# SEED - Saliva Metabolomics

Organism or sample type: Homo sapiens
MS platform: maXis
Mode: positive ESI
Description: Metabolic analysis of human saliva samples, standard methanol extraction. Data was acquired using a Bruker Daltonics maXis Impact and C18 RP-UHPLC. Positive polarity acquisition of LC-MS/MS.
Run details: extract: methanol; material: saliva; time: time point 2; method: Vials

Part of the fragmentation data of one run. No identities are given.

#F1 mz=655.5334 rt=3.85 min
Dominant: 136.0761 | Minor: 110.0714	376.1879	133.0612	275.1260	473.2379	279.1344	248.0895	326.6772	375.2021	231.0610	137.0794	466.2195	570.2913

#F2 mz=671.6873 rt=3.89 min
Dominant: 263.1393 | Minor: 323.1731	573.7922	664.8631	264.1433	665.3650	574.2963	212.1399	70.0655	295.1777	585.3012	226.1190	496.7565	195.1134

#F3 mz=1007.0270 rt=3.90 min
Dominant: 1007.0273 | Minor: 585.3029 | Trace: 263.1394	323.1722	586.3083	268.1414	226.1187	875.4595	325.1644	70.0645	861.9579	878.4262	762.9069	488.2457

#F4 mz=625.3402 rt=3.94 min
Dominant: 622.0280 | Minor: 623.0305	540.0069	338.2018	120.0811	386.7279	438.2346 | Trace: 477.9911	116.0709	233.1319	195.1134	70.0654	387.2281	226.1198

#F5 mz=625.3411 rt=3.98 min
Dominant: 622.0281 | Minor: 623.0309	540.0053	477.9891 | Trace: 558.0154	393.9723	475.9946

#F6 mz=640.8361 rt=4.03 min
Dominant: 263.1396 | Minor: 323.1709	533.3083	264.1426	70.0653	585.3044	136.0761	505.3141	233.1290	212.1413	226.1181	436.2573	252.1352	434.2741

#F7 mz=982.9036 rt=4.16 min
Dominant: 136.0759	248.0882	411.1512 | Major: 133.0607	279.0984	231.0625	473.2380 | Minor: 667.3443	217.1331	376.1854	862.4492	249.1250	524.2335	245.1303

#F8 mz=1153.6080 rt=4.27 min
Dominant: 279.1345 | Minor: 280.1374	1080.0752	1079.5760	835.4326	1080.5787	544.2763	982.5237	983.0253	934.4961	836.4358	662.3631	875.4584 | Trace: 70.0656

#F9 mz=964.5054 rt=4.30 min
Dominant: 376.1868	473.2397	667.3459 | Major: 570.2950	861.4487	474.2463	323.1722	279.1346	195.1127 | Minor: 668.3485	377.1908	862.4541	458.2412	571.2933

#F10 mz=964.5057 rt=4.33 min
Dominant: 376.1851	473.2399	861.4451	667.3461 | Major: 474.2453	570.2896	279.1331	195.1122	862.4480	126.0548	458.2415	323.1730	430.2429	331.1765

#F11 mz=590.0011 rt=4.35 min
Dominant: 133.0863	89.0600	525.2896	481.2624	569.3158 | Major: 437.2352	177.1128	349.1840	393.2074	136.0750 | Minor: 137.0604	305.1590	87.0430	526.2897

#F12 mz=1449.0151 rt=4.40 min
Dominant: 729.3918 | Major: 730.3954	535.2875	632.3403 | Minor: 438.2352	614.3292	536.2907	876.4598	731.3978	633.3423	1259.3333	1258.9985	1259.6694	877.4644

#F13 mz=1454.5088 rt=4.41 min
Dominant: 729.3922	1454.5109 | Major: 730.3948	535.2877	632.3394 | Minor: 438.2355	614.3292	536.2911	731.3983	876.4608	633.3437	1259.3315	615.3305	1259.0001

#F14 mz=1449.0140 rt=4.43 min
Dominant: 729.3917 | Major: 730.3947	535.2879	632.3392 | Minor: 438.2351	614.3285	536.2908	876.4591	633.3428	731.3989	1259.3313	1258.9993	420.2240	877.4631

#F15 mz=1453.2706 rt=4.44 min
Dominant: 729.3920 | Major: 730.3953	535.2876	632.3392	438.2350 | Minor: 536.2905	731.3967	614.3292	633.3427	876.4603	1259.3317	439.2381	877.4628	1259.6650

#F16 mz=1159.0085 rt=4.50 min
Dominant: 729.3909 | Major: 438.2346	535.2872	632.3412	730.3934	614.3290	341.1832	876.4626 | Minor: 557.3051	633.3403	116.0705	536.2900	472.2209	318.1457

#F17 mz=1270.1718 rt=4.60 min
Dominant: 729.3919 | Major: 696.3705	535.2874	730.3949	438.2346	632.3389	1121.5858 | Minor: 697.3735	1121.9276	536.2916	614.3313	1018.5359	1122.2579	1024.5227

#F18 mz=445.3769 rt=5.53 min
Dominant: 234.1834 | Minor: 235.1870	252.1935

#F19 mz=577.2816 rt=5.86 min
Dominant: 311.1270 | Minor: 142.9388	312.1306	313.1257 | Trace: 329.1386

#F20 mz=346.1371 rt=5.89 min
Dominant: 136.9222	154.9328 | Major: 172.9432 | Minor: 190.9528	138.9187	341.1277	261.1720	305.1111 | Trace: 323.1216	208.9648	225.1500	243.1622

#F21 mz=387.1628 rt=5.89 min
Dominant: 136.9221	154.9322 | Major: 172.9436	341.1294 | Minor: 323.1198	305.1100	190.9549	359.1408 | Trace: 192.8780	138.9198	208.9651	210.8893	342.1392	261.1737

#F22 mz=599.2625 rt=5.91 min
Dominant: 311.1271 | Minor: 142.9388	312.1310	313.1239 | Trace: 599.2628	329.1389

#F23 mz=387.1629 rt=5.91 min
Dominant: 136.9221	154.9326 | Major: 172.9429	190.9542	341.1318 | Minor: 305.1100	323.1208	359.1413 | Trace: 342.1338	261.1742	243.1625	208.9676	324.1245	138.9185

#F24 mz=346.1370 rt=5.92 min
Dominant: 136.9220	154.9324 | Major: 172.9441 | Minor: 190.9537	243.1629	138.9191	341.1319	305.1187 | Trace: 208.9675	261.1758

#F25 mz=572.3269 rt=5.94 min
Dominant: 311.1264 | Major: 289.1447	120.9570 | Minor: 142.9385	290.1489 | Trace: 307.1551	329.1383

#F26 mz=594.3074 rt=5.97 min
Dominant: 311.1270 | Minor: 142.9389	312.1298 | Trace: 329.1372	313.1271

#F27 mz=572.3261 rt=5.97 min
Dominant: 311.1272	289.1444 | Major: 120.9566	142.9388 | Minor: 290.1509	291.1461 | Trace: 307.1574

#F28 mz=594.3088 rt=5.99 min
Dominant: 311.1269 | Minor: 142.9395	312.1300	313.1224 | Trace: 329.1384

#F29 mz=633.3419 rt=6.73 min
Dominant: 339.1593 | Minor: 142.9384	340.1603	341.1590 | Trace: 357.1674

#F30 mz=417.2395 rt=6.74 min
Dominant: 136.9224	154.9325 | Major: 172.9428	369.1626 | Minor: 333.1413	190.9538	351.1516	387.1752	289.2071 | Trace: 156.9297	138.9188	308.8571

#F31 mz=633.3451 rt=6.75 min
Dominant: 339.1579 | Minor: 340.1614	142.9387	341.1583 | Trace: 357.1753

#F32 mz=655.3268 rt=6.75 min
Dominant: 339.1588 | Minor: 340.1616	142.9388	655.3259	341.1592	357.1704

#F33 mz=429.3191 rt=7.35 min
Dominant: 429.3191 | Minor: 311.2943 | Trace: 312.2958	427.2074	313.3017

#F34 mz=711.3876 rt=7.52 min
Dominant: 367.1900 | Minor: 368.1945	184.0747	142.9393	711.3894	369.1871	708.4918 | Trace: 385.2039	709.4243	185.0788	707.4982

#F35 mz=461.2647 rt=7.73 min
Dominant: 461.2614	341.3064 | Major: 342.3082	195.0020 | Minor: 225.0438	299.0634	223.0653	226.0441	281.0522	459.3455	443.2606	267.2784	207.0340	451.2177

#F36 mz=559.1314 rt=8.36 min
Dominant: 559.1299 | Minor: 357.0673	223.0645	301.0609	225.0582	225.0453	355.0691	356.0699 | Trace: 224.0652	285.0119	283.0490	302.0594	227.0419	281.0509

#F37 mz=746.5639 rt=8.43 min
Dominant: 184.0737 | Major: 605.5491 | Minor: 606.5544	310.3111	339.2902	185.0769 | Trace: 308.2950	607.5543	195.0030	707.4996	746.5750	604.5410

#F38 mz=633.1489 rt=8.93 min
Dominant: 633.1481 | Minor: 357.0696	355.0713	356.0700	223.0639	301.0599	285.0108	225.0421	287.0085	299.0616	286.0107	283.0485	225.0603 | Trace: 224.0653

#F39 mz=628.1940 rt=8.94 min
Dominant: 355.0692 | Major: 223.0648	299.0620	356.0713	285.0097 | Minor: 357.0683	225.0434	281.0513	371.1014	359.0269	266.9992	224.0638	341.0174	300.0633

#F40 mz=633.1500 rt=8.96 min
Dominant: 633.1481 | Minor: 357.0667	137.0695	223.0645	355.0719	358.0689	356.0653	631.4919	301.0590	266.9996	300.0625	225.0464	361.0254	299.0705

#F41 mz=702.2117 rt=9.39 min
Dominant: 355.0702	563.5384 | Major: 299.0621	359.0288	223.0641	356.0722	285.0099	357.0680	371.1015 | Minor: 429.0886	281.0522	184.0730	341.0173	225.0439

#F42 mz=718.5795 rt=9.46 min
Dominant: 184.0737 | Minor: 282.2794	575.5034	339.2890	538.5212	577.5186	556.5306	300.2898	539.5242	576.5087	185.0772 | Trace: 340.2945	264.2660	327.2886

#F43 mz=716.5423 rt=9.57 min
Dominant: 184.0735 | Major: 575.5028	339.2900 | Minor: 264.2690	576.5110	282.2796	340.2936	577.5189	378.2756	518.4919 | Trace: 536.5059	265.2698	312.2881	337.2692

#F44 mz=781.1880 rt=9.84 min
Dominant: 184.0740 | Minor: 781.1860 | Trace: 357.0688	185.0774	355.0716	356.0711

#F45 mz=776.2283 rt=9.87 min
Dominant: 184.0736 | Major: 355.0689	591.5304 | Minor: 299.0634	371.1038	592.5335	356.0680	223.0652	285.0096	281.0515	357.0681	429.0932	359.0253	631.5637

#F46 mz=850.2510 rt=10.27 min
Dominant: 355.0700 | Major: 356.0714	299.0630	371.1023	359.0294	429.0892 | Minor: 357.0669	223.0633	341.0191	281.0522	285.0110	372.1012	360.0313	445.1198

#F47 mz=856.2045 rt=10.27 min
Dominant: 856.2089 | Minor: 357.0695	356.0711	299.0676	355.0724	223.0652	358.0710	771.5044	447.1181	301.0608	285.0107	359.0294	431.0946	360.0321

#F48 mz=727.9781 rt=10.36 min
Dominant: 727.9791 | Minor: 184.0732	264.2698 | Trace: 236.2405	685.4397	282.2823	686.4373	101.0724	337.2751	725.5085	309.2803	265.2748	725.6059	195.0051

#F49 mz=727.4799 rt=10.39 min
Dominant: 727.4768 | Minor: 184.0738	725.5131 | Trace: 685.4324	669.5820	686.4428	337.2745	309.2798	469.2760	671.5892	307.2584	359.2213	135.1158	725.6222

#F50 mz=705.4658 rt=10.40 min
Dominant: 705.4638 | Trace: 309.2802	307.2668	181.0829	305.2455	310.2832	355.0757	703.5791	356.0698	703.4669	702.5862	307.1455	703.5249	643.5624

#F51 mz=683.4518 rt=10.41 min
Dominant: 683.4511 | Trace: 309.2803	681.3953	109.1023	307.2644	681.5402	305.2461	521.4409	205.0873

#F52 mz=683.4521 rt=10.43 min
Dominant: 683.4513 | Trace: 309.2790	681.6234	187.1519	471.4616	369.3486

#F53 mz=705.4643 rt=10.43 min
Dominant: 705.4642 | Minor: 563.5396	309.2780	702.6028	703.5848	184.0754	564.5452 | Trace: 605.5488	703.6415	339.2926	149.1331	702.5411	165.1632	305.2472

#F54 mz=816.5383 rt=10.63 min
Dominant: 816.5355 | Minor: 309.2800 | Trace: 207.9974	796.8306	307.2647	750.9948	773.0128	797.1651	750.4966	772.5140	310.2807	797.4973	759.4720	737.9921

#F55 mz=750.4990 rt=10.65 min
Dominant: 750.4983 | Minor: 309.2801 | Trace: 307.2629	310.2841	715.4686	747.4857	95.0870	361.2728	363.2924	747.6115	748.5105	308.2635	264.2726	729.4758

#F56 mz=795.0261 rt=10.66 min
Dominant: 795.0253 | Minor: 309.2793 | Trace: 738.1334	738.4554	560.5019	307.2649	753.1350	738.7995	184.0760	750.5009	310.2835	561.5029	728.9957	715.4856

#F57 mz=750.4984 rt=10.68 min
Dominant: 750.4983 | Minor: 309.2796 | Trace: 307.2646	310.2827	561.5076	560.4979	95.0863	308.2680	265.2525	363.2892

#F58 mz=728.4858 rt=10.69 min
Dominant: 728.4855 | Minor: 560.5032 | Trace: 309.2799	561.5040	307.2632	184.0725	310.2848	263.2363	562.5066	685.4307	265.2539	686.4437	497.2756

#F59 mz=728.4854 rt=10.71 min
Dominant: 728.4839 | Minor: 560.5028 | Trace: 309.2801	561.5048	307.2631	685.4363	184.0751	709.1167	708.7837	686.4386	310.2827	562.5075	693.4669	308.2685

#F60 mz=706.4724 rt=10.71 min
Dominant: 706.4732 | Trace: 309.2810	307.2623	560.5028	704.5645	563.5475	335.2204	561.4947	310.2862	703.6141	587.4684

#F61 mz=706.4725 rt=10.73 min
Dominant: 706.4718 | Trace: 309.2799	307.2653	703.5605	310.2804	563.5350	335.2216	135.1180	704.5654	184.0718	671.9495	308.2633

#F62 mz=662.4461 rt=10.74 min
Dominant: 662.4470 | Minor: 659.5181 | Trace: 309.2775	659.5804	660.5271	521.4565	311.2936	137.0582	195.0992	551.3372	256.8234	307.2651	123.0406

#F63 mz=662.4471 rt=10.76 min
Dominant: 662.4461 | Trace: 309.2801	659.5201	659.5804	311.2938	123.0437	660.5906	660.4854

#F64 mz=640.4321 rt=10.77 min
Dominant: 640.4308 | Minor: 283.2642 | Trace: 586.5226	123.0439	80.9488	637.3694

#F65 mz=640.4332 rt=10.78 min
Dominant: 640.4332 | Trace: 80.9491	251.1294	309.2902	123.0437	283.2648	586.5148	135.0787	637.5102

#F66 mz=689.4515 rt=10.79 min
Dominant: 689.4528 | Major: 685.9651 | Minor: 686.4541	687.4638	685.4641	662.4461 | Trace: 662.9438	687.5926	309.2793	628.5662	686.9620	244.8423	684.9612	561.5045

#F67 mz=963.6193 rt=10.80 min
Dominant: 963.6229 | Minor: 309.2820	876.0652	876.5732	877.0830	884.5795 | Trace: 897.5775	310.2803	898.1035	885.0648	875.5660	898.5858	928.5892	854.5486

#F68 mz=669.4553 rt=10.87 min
Dominant: 669.4537 | Minor: 667.4359	667.9402	283.2631	311.2943	666.5383 | Trace: 284.2682	667.5442	667.3711	634.4440	309.2813	667.8758	310.2877	312.2973

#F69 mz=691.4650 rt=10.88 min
Dominant: 691.4649 | Minor: 689.4485	689.9529	689.5709	309.2819	688.6047 | Trace: 184.0775	262.2579	158.9671

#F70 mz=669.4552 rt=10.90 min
Dominant: 669.4563 | Major: 311.2946	283.2643 | Minor: 667.9382	667.4390	667.5397	312.2999	158.9637 | Trace: 80.9497	153.0545	611.5284	666.5449	666.4485	606.5607

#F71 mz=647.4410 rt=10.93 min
Dominant: 647.4426 | Minor: 216.9277	645.5685	123.0417	645.5343	645.4178	644.5692	644.6151

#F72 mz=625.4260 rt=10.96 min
Dominant: 622.0278 | Major: 623.0312 | Minor: 562.5179	540.0056	393.9736	477.9897	625.4250	558.0193 | Trace: 475.9935	622.5087

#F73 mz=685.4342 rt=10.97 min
Dominant: 685.4345

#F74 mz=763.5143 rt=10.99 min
Dominant: 101.0710 | Minor: 760.5101	761.0138	761.5123	102.0746 | Trace: 184.0735

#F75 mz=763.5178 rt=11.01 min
Dominant: 101.0711 | Major: 761.0120	760.5083 | Minor: 761.5112	102.0745	309.2805	184.0746 | Trace: 739.0007

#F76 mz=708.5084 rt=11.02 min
Dominant: 607.3899	551.3276	495.2629	663.4530 | Major: 664.4592	552.3343	608.3947 | Minor: 496.2707	439.1996	609.3938	497.2784	665.4699	706.4785 | Trace: 574.5112

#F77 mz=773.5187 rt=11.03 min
Dominant: 773.5178 | Minor: 309.2786 | Trace: 310.2824	738.9956	738.4987	771.6581	184.0745	265.2537	739.4988	135.1169	744.9901	771.5887	95.0867	355.0712

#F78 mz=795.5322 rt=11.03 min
Dominant: 795.5314 | Minor: 309.2783 | Trace: 760.5042	310.2822	761.0157	716.4919	751.5142	729.4885	716.9894	739.0037	184.0720	793.5469	611.3224	311.2823

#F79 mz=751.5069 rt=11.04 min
Dominant: 751.5057 | Minor: 309.2797 | Trace: 310.2849	716.4852	716.9885	748.0214	717.4907	265.2520	749.5012

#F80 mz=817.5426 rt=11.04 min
Dominant: 817.5449 | Minor: 309.2780	751.5078	738.4960	752.0070	752.5110 | Trace: 729.9882	774.0201	310.2831	730.4962	739.0046	774.5260	773.5116	729.4897

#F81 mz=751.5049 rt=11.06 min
Dominant: 751.5052 | Minor: 309.2796 | Trace: 310.2818	716.4782	716.9846	694.4689	749.5841

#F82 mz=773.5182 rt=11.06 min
Dominant: 773.5190 | Minor: 309.2800 | Trace: 310.2844	738.5021	738.9963	771.6592	729.4819	265.2509	729.9989	743.9967	707.4762	694.4721	743.4871	184.0766

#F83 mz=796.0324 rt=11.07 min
Dominant: 796.0330 | Minor: 309.2793	729.4889	729.9946	716.4847 | Trace: 752.0100	730.4949	716.9833	752.5110	730.9988	717.4890	708.4788	751.5052	708.9867

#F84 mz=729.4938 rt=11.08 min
Dominant: 729.4935 | Minor: 685.4337	309.2788	686.4335 | Trace: 310.2827	687.4367	694.4705	727.6159	694.9765	265.2489	184.0745	311.2859

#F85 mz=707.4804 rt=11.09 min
Dominant: 707.4794 | Minor: 309.2788 | Trace: 310.2838	672.4586	589.4780	311.2868	607.3864	283.2621	703.9785

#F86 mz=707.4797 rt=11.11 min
Dominant: 707.4798 | Minor: 309.2791 | Trace: 310.2811	672.9610	95.0858	705.5096	495.2711	672.4606	701.4801

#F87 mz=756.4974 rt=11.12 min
Dominant: 756.4981	753.0131 | Major: 729.4916	729.9937 | Minor: 753.5098	752.5133	309.2809	730.4963	184.0739	754.0131	685.4599	685.9631 | Trace: 310.2853	695.4733

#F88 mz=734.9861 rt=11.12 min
Dominant: 734.9858 | Minor: 309.2789	707.4796	707.9815	708.4848 | Trace: 731.4958	310.2832	732.0029	731.0039	616.4973	615.5001	708.9835	699.4763	184.0776

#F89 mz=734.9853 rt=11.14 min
Dominant: 734.9863 | Minor: 707.4799	309.2798	707.9811	731.5036	615.4948	708.4830 | Trace: 310.2833	730.9968	616.5007	732.0010	732.6603	184.0741	311.2856

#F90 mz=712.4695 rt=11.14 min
Dominant: 712.4723 | Minor: 708.9847	309.2800	685.4683	685.9742 | Trace: 709.4858	310.2823	708.4849	686.4747	709.9855	237.1076	677.4508	709.6037	283.2607

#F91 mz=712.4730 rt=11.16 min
Dominant: 712.4721 | Minor: 309.2798	708.9864	709.4836	685.4656	685.9678 | Trace: 641.5120	686.4725	709.9865	310.2851	708.4800	642.5154	655.5942	650.4489
